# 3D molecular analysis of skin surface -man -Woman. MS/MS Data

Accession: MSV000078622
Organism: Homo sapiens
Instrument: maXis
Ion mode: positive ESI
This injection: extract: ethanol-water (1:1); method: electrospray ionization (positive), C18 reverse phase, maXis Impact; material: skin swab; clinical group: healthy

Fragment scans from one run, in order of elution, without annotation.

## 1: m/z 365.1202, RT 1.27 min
Ion m/z	144.979	232.078	251.077	269.104	279.015	283.143	295.171	322.331	339.212	339.927	341.901	351.089	353.382	363.249
Intensity	74	60	67	56	70	75	56	67	72	61	81	60	65	100

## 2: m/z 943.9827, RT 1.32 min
Ion m/z	181.081	276.084	314.009	475.104	566.750	617.737	672.586	698.006	759.349	767.107	773.814	787.997	823.160	943.978
Intensity	23	33	28	27	25	29	28	29	31	23	24	27	28	100

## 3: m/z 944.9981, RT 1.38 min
Ion m/z	303.181	329.835	471.199	526.213	593.973	653.165	689.163	700.506	731.909	754.026	796.831	911.981	937.016	945.000
Intensity	24	69	67	49	61	63	59	73	69	65	63	37	29	100

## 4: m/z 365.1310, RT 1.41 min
Ion m/z	123.049	141.037	146.062	205.081	229.016	251.131	252.998	277.050	281.200	293.122	299.340	300.916	329.134	365.134
Intensity	10	9	11	9	8	9	8	8	8	8	12	11	8	100

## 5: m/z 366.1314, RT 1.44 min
Ion m/z	167.914	188.084	211.883	234.117	238.117	243.093	284.142	296.201	300.001	324.188	335.294	364.236
Intensity	100	80	85	89	67	85	87	57	72	17	94	80

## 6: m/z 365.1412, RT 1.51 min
Ion m/z	130.079	197.035	198.855	233.080	282.046	301.147	342.192	365.137
Intensity	15	9	10	5	10	8	15	100

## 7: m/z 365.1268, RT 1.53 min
Ion m/z	163.070	172.162	205.089	210.235	251.100	274.117	301.154	307.725	326.666	362.245	363.083	363.158
Intensity	71	37	84	24	35	47	80	78	27	59	100	65

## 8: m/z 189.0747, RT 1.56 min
Ion m/z	115.056	117.068	118.062	122.055	125.983	129.968	142.075	143.073	144.079	145.082	146.055	160.011	166.982
Intensity	56	46	100	15	49	56	47	47	24	39	55	38	35

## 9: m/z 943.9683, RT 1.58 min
Ion m/z	444.122	468.167	477.819	661.186	702.641	715.562	719.881	724.460	766.892	772.082	775.952	824.679	841.985	941.182
Intensity	100	53	76	58	58	53	78	53	64	53	71	71	78	96

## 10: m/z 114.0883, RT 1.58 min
Ion m/z	83.866	100.507
Intensity	12	100

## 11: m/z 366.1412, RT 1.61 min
Ion m/z	118.066	136.961	179.918	207.072	238.046	282.249	288.929	301.157	310.012	321.220	325.055	349.152	362.229	366.141
Intensity	80	67	59	67	100	74	89	59	85	72	69	85	93	61

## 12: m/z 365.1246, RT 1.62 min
Ion m/z	118.058	158.971	202.130	211.098	225.034	239.073	243.913	269.732	283.133	296.879	320.924	323.891	332.091	363.185
Intensity	60	66	67	64	75	69	97	85	60	70	73	78	61	100
